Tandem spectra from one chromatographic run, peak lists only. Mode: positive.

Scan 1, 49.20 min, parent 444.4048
- 117.0132 (11)
- 131.0404 (7)
- 176.1514 (8)
- 177.1573 (7)
- 178.1060 (27)
- 221.1313 (13)
- 222.0688 (17)
- 236.2109 (10)
- 311.3427 (19)
- 325.3123 (13)
- 326.3000 (31)
- 332.1565 (7)
- 340.3213 (17)
- 362.3541 (7)
- 366.3156 (21)
- 371.2818 (8)
- 381.2236 (17)
- 384.3291 (34)
- 385.2892 (12)
- 386.4163 (14)
- 387.2659 (7)
- 388.4200 (8)
- 399.3924 (8)
- 402.4440 (10)
- 409.3378 (17)
- 426.3016 (100)
- 427.3055 (89)
- 429.0679 (21)

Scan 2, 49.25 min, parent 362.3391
- 96.9603 (11)
- 111.0349 (10)
- 113.0202 (8)
- 115.0245 (9)
- 133.0761 (8)
- 149.0904 (8)
- 157.0222 (20)
- 177.2006 (9)
- 178.0288 (12)
- 179.1059 (12)
- 191.1190 (8)
- 224.2156 (9)
- 230.1763 (10)
- 243.0565 (8)
- 278.1268 (8)
- 281.1730 (12)
- 286.2843 (13)
- 288.2429 (11)
- 302.2234 (15)
- 304.2675 (14)
- 305.1153 (8)
- 306.2826 (11)
- 311.3068 (11)
- 327.2556 (40)
- 334.3310 (11)
- 340.7698 (20)
- 344.2614 (100)
- 345.2912 (99)

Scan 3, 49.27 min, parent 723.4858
- 120.9656 (4)
- 133.0858 (3)
- 146.9814 (29)
- 184.0727 (16)
- 185.0765 (2)
- 500.4793 (3)
- 518.4924 (2)
- 540.4745 (100)
- 577.5132 (4)
- 599.5011 (4)
- 603.5361 (4)
- 625.5144 (2)
- 647.4111 (3)
- 664.4658 (31)

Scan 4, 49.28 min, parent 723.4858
- 540.5883 (4)
- 599.5938 (13)
- 603.7108 (3)
- 625.6270 (10)
- 647.5046 (5)
- 663.5808 (5)
- 664.5593 (100)
- 665.4637 (3)
- 704.6387 (3)
- 705.5840 (11)
- 706.5210 (10)

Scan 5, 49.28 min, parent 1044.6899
- 96.0561 (3)
- 102.1233 (3)
- 148.1352 (3)
- 152.8894 (4)
- 242.9375 (3)
- 272.3016 (3)
- 470.0108 (3)
- 527.1669 (3)
- 552.4906 (4)
- 602.5811 (3)
- 718.6403 (3)
- 720.5392 (5)
- 732.1248 (3)
- 755.7816 (5)
- 805.9524 (3)
- 882.5897 (100)
- 883.5912 (42)
- 887.0477 (3)
- 947.8127 (4)

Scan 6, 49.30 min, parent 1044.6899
- 283.2563 (4)
- 538.6274 (4)
- 539.6507 (13)
- 540.5847 (8)
- 556.6007 (48)
- 557.6337 (54)
- 558.6211 (78)
- 718.6534 (5)
- 719.6737 (7)
- 720.5902 (16)
- 751.7798 (4)
- 762.4821 (6)
- 881.2021 (11)
- 881.8708 (11)
- 882.7488 (100)
- 883.7057 (33)
- 894.9021 (4)
- 905.5237 (5)
- 927.9290 (4)
- 928.6759 (6)
- 930.0095 (5)
- 959.6614 (11)
- 981.6936 (7)
- 982.5098 (4)
- 986.6210 (4)
- 1000.8558 (5)
- 1008.5592 (5)
- 1026.8613 (29)

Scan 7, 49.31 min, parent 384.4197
- 212.2548 (49)
- 213.1704 (2)
- 216.1882 (4)
- 323.4027 (26)
- 357.2839 (3)
- 366.4335 (100)
- 367.2894 (12)

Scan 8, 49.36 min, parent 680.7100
- 184.0729 (100)
- 185.0767 (28)
- 186.0772 (14)
- 340.3556 (3)
- 341.3601 (2)

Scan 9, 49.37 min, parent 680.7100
- 184.0509 (18)
- 185.0392 (5)
- 186.1304 (2)
- 340.3964 (100)
- 341.3902 (99)
- 358.3537 (2)
- 662.6426 (5)
- 663.5381 (5)

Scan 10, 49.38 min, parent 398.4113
- 198.9965 (7)
- 268.2668 (2)
- 286.2482 (2)
- 298.2688 (2)
- 299.1524 (42)
- 312.3883 (5)
- 323.3115 (5)
- 324.3567 (7)
- 338.3386 (22)
- 339.2867 (4)
- 340.2413 (3)
- 342.3788 (3)
- 352.3383 (5)
- 353.3853 (4)
- 356.3859 (26)
- 367.4264 (4)
- 368.3986 (12)
- 370.3157 (12)
- 371.3768 (2)
- 380.3951 (100)
- 381.2618 (23)

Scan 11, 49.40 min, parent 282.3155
- 83.0463 (2)
- 97.1348 (3)
- 111.0218 (4)
- 121.0572 (2)
- 128.1055 (3)
- 135.1512 (3)
- 137.1350 (2)
- 142.1382 (3)
- 149.1460 (3)
- 151.1251 (5)
- 163.1169 (4)
- 177.1716 (3)
- 184.2346 (5)
- 191.1475 (2)
- 194.0948 (2)
- 208.1303 (4)
- 212.0833 (7)
- 219.0461 (2)
- 222.1514 (4)
- 223.1673 (3)
- 226.2609 (4)
- 236.2999 (2)
- 240.1075 (4)
- 246.2584 (2)
- 247.2137 (44)
- 264.2115 (21)
- 265.2179 (100)
- 266.1213 (4)

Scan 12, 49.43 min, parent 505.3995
- 179.2077 (10)
- 221.1415 (7)
- 233.2008 (9)
- 236.1056 (6)
- 252.2562 (6)
- 268.3260 (7)
- 283.1790 (10)
- 291.3051 (10)
- 299.2292 (12)
- 343.3112 (9)
- 346.8638 (8)
- 355.3446 (14)
- 360.8435 (13)
- 371.2739 (12)
- 377.3759 (10)
- 386.4027 (11)
- 392.3148 (8)
- 431.4010 (16)
- 441.4008 (6)
- 445.4563 (28)
- 449.3283 (8)
- 459.4860 (7)
- 464.4290 (10)
- 469.4839 (12)
- 478.4855 (8)
- 487.5814 (100)
- 488.3799 (19)
- 505.4058 (73)

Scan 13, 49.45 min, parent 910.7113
- 373.1524 (18)
- 441.3557 (20)
- 527.6655 (17)
- 554.4010 (16)
- 575.6654 (17)
- 628.4438 (18)
- 629.6229 (13)
- 648.7028 (12)
- 650.6313 (38)
- 651.6285 (45)
- 654.5475 (19)
- 700.5974 (16)
- 725.8923 (29)
- 757.8381 (12)
- 809.6727 (15)
- 823.6121 (100)
- 824.6967 (40)
- 825.6647 (62)
- 826.6415 (34)
- 837.6493 (13)
- 851.7571 (19)
- 861.5197 (16)
- 867.8640 (14)
- 868.9153 (15)
- 874.7559 (19)
- 875.6335 (24)
- 892.7748 (74)
- 893.7097 (62)

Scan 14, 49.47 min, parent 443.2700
- 105.1262 (3)
- 117.0836 (29)
- 131.0567 (15)
- 145.1808 (5)
- 186.1868 (100)
- 187.1485 (20)
- 193.1147 (5)
- 207.1046 (11)
- 221.1254 (32)
- 233.0707 (3)
- 235.1732 (14)
- 247.2732 (10)
- 283.3382 (4)
- 300.3423 (12)
- 301.3618 (7)
- 307.3748 (6)
- 325.2163 (52)
- 326.0830 (3)
- 339.2278 (27)
- 355.2817 (4)
- 357.4423 (4)
- 359.2841 (3)
- 365.2748 (30)
- 369.2882 (3)
- 383.2802 (7)
- 385.3682 (6)
- 425.4066 (28)
- 426.3488 (7)

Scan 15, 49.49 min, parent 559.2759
- 230.0608 (6)
- 306.2027 (8)
- 353.2783 (7)
- 359.3601 (4)
- 371.2968 (5)
- 403.2682 (10)
- 421.4717 (4)
- 427.3198 (4)
- 428.4763 (9)
- 429.3569 (5)
- 458.5232 (5)
- 459.3882 (18)
- 471.3645 (4)
- 473.3181 (4)
- 474.2907 (5)
- 496.3566 (4)
- 498.3849 (4)
- 499.3038 (15)
- 501.4973 (15)
- 503.3736 (54)
- 515.4084 (7)
- 522.5652 (7)
- 523.4432 (8)
- 527.5166 (7)
- 539.9330 (10)
- 540.6126 (95)
- 541.5308 (100)
- 542.4280 (32)

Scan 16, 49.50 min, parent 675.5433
- 183.9845 (100)
- 601.4722 (2)
- 615.4884 (3)
- 619.4638 (7)
- 657.5219 (33)
- 658.5258 (3)

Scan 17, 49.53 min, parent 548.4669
- 205.2120 (4)
- 210.1768 (7)
- 264.2755 (6)
- 282.3336 (3)
- 293.2212 (3)
- 326.3708 (3)
- 362.3848 (4)
- 378.2758 (3)
- 405.2990 (3)
- 408.2474 (4)
- 444.4172 (4)
- 457.4727 (7)
- 460.2836 (3)
- 461.4348 (4)
- 463.1897 (8)
- 472.4284 (4)
- 474.3698 (3)
- 485.3418 (5)
- 488.5766 (13)
- 490.5505 (5)
- 493.3979 (5)
- 503.5835 (3)
- 506.7135 (4)
- 512.5850 (8)
- 513.4639 (6)
- 528.7825 (4)
- 530.4863 (100)
- 531.4508 (51)

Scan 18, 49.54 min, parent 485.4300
- 107.1064 (29)
- 109.1019 (42)
- 149.0583 (100)
- 160.8818 (31)
- 201.0871 (40)
- 365.3040 (51)

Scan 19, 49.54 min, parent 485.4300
- 175.0968 (8)
- 201.1096 (8)
- 228.1623 (6)
- 281.0515 (6)
- 291.2556 (6)
- 297.1913 (7)
- 342.3235 (7)
- 354.3565 (6)
- 365.2222 (8)
- 387.3208 (23)
- 388.4218 (6)
- 397.3885 (9)
- 400.0638 (8)
- 412.3566 (7)
- 423.1846 (7)
- 425.3199 (66)
- 426.3839 (8)
- 427.4142 (9)
- 429.3672 (10)
- 438.4984 (11)
- 439.4633 (7)
- 441.2206 (8)
- 449.1643 (15)
- 450.2506 (6)
- 457.4307 (12)
- 466.7079 (57)
- 467.4252 (100)
- 468.3675 (37)

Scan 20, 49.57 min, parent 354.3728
- 95.1305 (3)
- 103.0137 (14)
- 123.0772 (6)
- 125.1481 (4)
- 155.1749 (3)
- 165.1450 (3)
- 175.1388 (9)
- 192.1963 (3)
- 193.1176 (3)
- 205.9288 (4)
- 224.2002 (5)
- 238.2236 (5)
- 252.2337 (4)
- 256.3001 (3)
- 267.0770 (10)
- 277.1711 (3)
- 284.3039 (3)
- 290.7006 (4)
- 293.2939 (3)
- 294.1854 (8)
- 295.3039 (5)
- 311.3286 (8)
- 312.3710 (8)
- 318.3349 (19)
- 319.3230 (10)
- 336.3522 (100)
- 337.3914 (31)

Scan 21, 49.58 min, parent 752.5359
- 95.0854 (2)
- 104.1070 (2)
- 120.9660 (4)
- 124.9999 (6)
- 146.9816 (15)
- 184.0729 (100)
- 227.2004 (12)
- 423.9109 (2)
- 569.4486 (3)
- 622.4818 (2)

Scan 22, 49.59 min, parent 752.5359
- 184.0557 (33)
- 227.1878 (5)
- 363.3906 (11)
- 364.4248 (4)
- 390.3235 (29)
- 392.4347 (8)
- 450.6893 (4)
- 476.4949 (5)
- 504.4040 (5)
- 562.7980 (4)
- 569.6008 (14)
- 570.3022 (4)
- 628.6724 (22)
- 634.4907 (6)
- 647.5824 (19)
- 654.7620 (19)
- 665.4591 (8)
- 667.5072 (7)
- 689.6215 (6)
- 692.5281 (23)
- 693.5680 (100)
- 694.6400 (16)
- 709.7548 (51)
- 717.6815 (9)
- 720.4745 (8)
- 733.5154 (4)
- 734.7058 (40)
- 735.6572 (20)

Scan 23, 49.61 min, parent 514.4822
- 215.2565 (5)
- 254.0571 (5)
- 365.0611 (7)
- 371.3133 (5)
- 383.3564 (10)
- 388.3087 (5)
- 412.4214 (6)
- 427.3386 (6)
- 429.1783 (16)
- 438.3553 (7)
- 440.4023 (8)
- 451.4663 (6)
- 454.3427 (13)
- 455.2305 (11)
- 456.2692 (10)
- 457.3393 (8)
- 458.2898 (43)
- 468.4917 (6)
- 478.4287 (10)
- 479.4642 (10)
- 480.3465 (5)
- 483.3531 (7)
- 486.4351 (5)
- 496.4193 (93)
- 497.4115 (100)
- 498.3084 (5)
- 506.4307 (5)
- 514.4852 (76)

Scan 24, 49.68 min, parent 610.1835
- 149.0446 (46)
- 167.0552 (14)
- 221.0840 (51)
- 225.0424 (8)
- 239.0945 (35)
- 266.9987 (10)
- 268.9784 (4)
- 281.0506 (27)
- 285.0091 (99)
- 299.0612 (51)
- 326.9650 (3)
- 339.0387 (2)
- 344.9759 (16)
- 355.0694 (100)
- 359.0269 (3)
- 373.0805 (2)
- 400.9840 (26)
- 415.0363 (8)
- 418.9942 (18)

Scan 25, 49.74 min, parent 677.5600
- 184.0453 (100)
- 565.4049 (2)
- 621.4452 (11)
- 659.6749 (10)

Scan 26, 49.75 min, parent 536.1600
- 117.0697 (3)
- 149.0446 (40)
- 167.0551 (14)
- 221.0842 (8)
- 223.0627 (8)
- 239.0941 (7)
- 281.0506 (57)
- 297.0829 (2)
- 299.0611 (100)
- 326.9654 (2)
- 341.0168 (8)
- 344.9761 (12)
- 359.0274 (15)
- 415.0357 (58)
- 503.1071 (11)

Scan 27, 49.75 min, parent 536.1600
- 281.0176 (24)
- 503.1261 (35)
- 517.5765 (7)
- 519.0871 (100)

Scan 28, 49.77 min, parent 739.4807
- 184.0834 (40)
- 185.0783 (13)
- 265.1986 (27)
- 303.2330 (26)
- 401.1824 (20)
- 419.3071 (15)
- 475.2678 (11)
- 483.3046 (16)
- 501.3377 (20)
- 556.3573 (19)
- 567.1859 (11)
- 597.5148 (11)
- 603.6259 (42)
- 608.6899 (12)
- 615.5807 (22)
- 641.6261 (27)
- 653.6722 (11)
- 663.6899 (14)
- 665.4822 (13)
- 679.6492 (38)
- 680.5659 (100)
- 681.6294 (37)
- 683.3823 (16)
- 695.5017 (17)
- 703.6481 (13)
- 709.7382 (20)
- 720.7419 (28)
- 721.6202 (83)

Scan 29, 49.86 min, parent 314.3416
- 296.3406 (100)
- 314.3404 (77)

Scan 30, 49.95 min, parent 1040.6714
- 536.6359 (18)
- 554.5701 (6)
- 601.5608 (3)
- 641.7665 (4)
- 684.0785 (8)
- 685.3652 (4)
- 696.6539 (3)
- 716.4453 (5)
- 739.7206 (3)
- 744.6764 (4)
- 768.4951 (5)
- 783.0353 (4)
- 814.6227 (3)
- 835.6664 (4)
- 843.6115 (5)
- 860.6986 (4)
- 870.4683 (4)
- 903.5664 (5)
- 952.6628 (5)
- 955.6957 (12)
- 956.6467 (4)
- 964.4689 (3)
- 979.8306 (5)
- 980.8605 (7)
- 982.6478 (6)
- 993.8014 (4)
- 996.9299 (5)
- 1022.8379 (100)

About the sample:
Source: Homo sapiens
Instrument: LTQ Orbitrap Velos
Study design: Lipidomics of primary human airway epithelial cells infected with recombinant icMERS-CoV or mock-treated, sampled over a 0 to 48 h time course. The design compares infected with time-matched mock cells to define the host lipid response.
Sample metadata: time: 48 h; material: primary human airway epithelial cells; treatment: mock infection; method: lipidomics, positive mode, LC-MS/MS, LTQ Orbitrap Velos; extract: MPLEx chloroform/methanol, lipid phase
Project: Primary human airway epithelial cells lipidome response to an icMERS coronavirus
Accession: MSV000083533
